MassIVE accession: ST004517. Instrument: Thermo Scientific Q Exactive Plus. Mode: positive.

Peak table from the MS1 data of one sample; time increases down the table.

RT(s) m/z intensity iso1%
39 110.008 4.5e7 3
39 128.019 4.4e7 3
39 82.537 3.3e7 1
39 94.045 2.2e7 -
39 91.542 1.5e7 -
39 100.024 1.3e7 2
39 83.536 9.3e6 -
39 90.526 9.2e6 -
39 123.040 9.2e6 11
39 241.999 7.9e6 27
39 84.960 7.7e6 -
39 125.986 7.0e6 -
39 153.033 5.8e6 -
39 111.009 5.5e6 -
39 83.038 5.5e6 -
39 83.015 5.3e6 -
39 169.046 5.2e6 11
39 99.531 5.2e6 -
39 129.020 5.1e6 7
39 146.030 5.0e6 8
39 152.036 4.6e6 7
40 112.087 3.1e7 6
40 82.014 2.6e7 3
40 95.060 1.1e7 4
40 149.953 8.8e6 3
41 204.134 6.4e6 7
42 147.113 1.6e8 6
42 130.086 7.7e7 6
42 129.576 8.3e6 -
42 213.098 6.9e6 -
42 276.155 5.3e6 10
42 186.081 4.9e6 -
42 156.077 5.4e7 6
42 84.081 2.9e7 8
42 110.071 9.9e6 -
43 189.159 4.2e7 9
43 169.095 1.4e7 -
43 191.076 1.3e7 -
43 178.058 9.2e6 -
44 226.951 6.4e7 -
